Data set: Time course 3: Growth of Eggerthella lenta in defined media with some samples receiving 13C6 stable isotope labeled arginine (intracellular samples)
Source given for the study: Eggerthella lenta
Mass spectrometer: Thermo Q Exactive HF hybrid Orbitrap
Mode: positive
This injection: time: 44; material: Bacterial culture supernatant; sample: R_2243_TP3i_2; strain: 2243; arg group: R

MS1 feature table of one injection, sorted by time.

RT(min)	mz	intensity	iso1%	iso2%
0.18	123.079	3.8e4	-	-
0.31	214.090	6.9e4	-	-
1.04	164.107	5.1e5	-	-
1.05	244.867	6.3e5	-	-
1.05	290.196	5.9e5	-	-
1.05	302.196	5.9e5	-	-
1.05	616.464	5.5e5	-	-
1.05	114.956	5.4e5	-	-
1.05	112.956	5.0e5	-	-
1.05	98.969	4.5e5	-	-
1.05	96.961	4.1e5	-	-
1.05	126.968	3.5e5	-	-
1.05	88.932	3.5e5	-	-
1.05	96.972	3.4e5	-	-
1.05	366.799	3.2e5	-	-
1.05	536.728	3.1e5	-	-
1.05	300.898	2.9e5	-	-
1.05	314.015	2.8e5	-	-
1.05	248.863	2.8e5	-	-
1.05	316.797	2.4e5	-	-
1.05	154.967	1.9e5	-	-
1.05	272.903	1.9e5	-	-
1.06	330.916	6.4e5	-	-
1.06	214.149	6.2e5	-	-
1.06	281.138	6.1e5	-	-
1.06	116.972	5.8e5	-	-
1.06	133.960	5.6e5	-	-
1.06	142.991	5.5e5	-	-
1.06	301.285	5.3e5	-	-
1.06	135.081	4.4e5	-	-
1.06	100.957	4.2e5	-	-
1.06	105.045	3.8e5	-	-
1.06	188.979	3.4e5	-	-
1.06	145.979	3.4e5	-	-
1.06	431.824	3.1e5	-	-
1.06	288.181	2.6e5	-	-
1.06	394.794	2.5e5	-	-
1.06	131.930	2.3e5	-	-
1.06	136.076	2.3e5	-	-
1.06	89.940	2.2e5	-	-
1.06	117.980	2.2e5	-	-
1.06	424.364	1.8e5	-	-
1.06	391.796	1.4e5	-	-
1.07	123.081	6.3e5	-	-
1.07	121.101	3.3e5	-	-
1.07	105.070	2.8e5	-	-
1.07	368.316	2.8e5	-	-
1.07	302.233	2.2e5	-	-
1.07	405.824	2.0e5	-	-
1.07	61.040	1.4e5	-	-
1.08	107.070	1.9e5	-	-
1.09	656.459	6.1e5	72	-
1.09	246.171	5.9e5	-	-
1.09	294.191	5.0e5	-	-
1.09	183.102	2.4e5	-	-
1.10	274.201	6.0e5	-	-
1.10	692.488	5.7e5	65	-
1.10	750.529	3.4e5	-	-
1.10	217.171	3.1e5	-	-
1.10	542.426	1.8e5	-	-
1.10	229.144	1.6e5	-	-
1.10	182.940	1.3e5	-	-
1.11	825.069	5.8e5	-	-
1.11	227.164	4.3e5	-	-
1.11	868.593	4.1e5	99	-
1.11	477.360	4.1e5	-	-
1.11	781.545	3.9e5	-	-
1.11	772.543	3.6e5	-	-
1.11	233.167	3.5e5	-	-
1.11	492.867	3.2e5	-	-
1.11	795.057	3.2e5	-	-
1.11	336.239	2.1e5	-	-
1.11	211.133	2.1e5	-	-
1.11	268.212	1.6e5	-	-
1.12	128.107	6.5e5	-	-
1.12	155.107	6.3e5	-	-
1.12	135.102	5.9e5	-	-
1.12	384.348	5.6e5	-	-
1.12	854.578	5.6e5	109	-
1.12	437.375	5.4e5	-	-
1.12	485.357	5.1e5	-	-
1.12	95.086	4.9e5	-	-
1.12	369.385	4.8e5	-	-
1.12	430.390	4.6e5	-	-
1.12	272.222	4.3e5	-	-
1.12	718.584	4.2e5	-	-
1.12	117.091	4.2e5	-	-
1.12	448.234	4.0e5	-	-
1.12	314.306	4.0e5	-	-
1.12	352.321	3.9e5	-	-
1.12	73.065	3.6e5	-	-
1.12	84.081	3.5e5	-	-
1.12	514.378	3.2e5	-	-
1.12	97.065	3.1e5	-	-
1.12	286.274	3.1e5	-	-
1.12	280.248	2.4e5	-	-
1.12	115.076	2.4e5	-	-
1.12	876.591	2.1e5	131	-
1.12	89.060	1.9e5	-	-
1.12	99.512	6.1e5	-	-
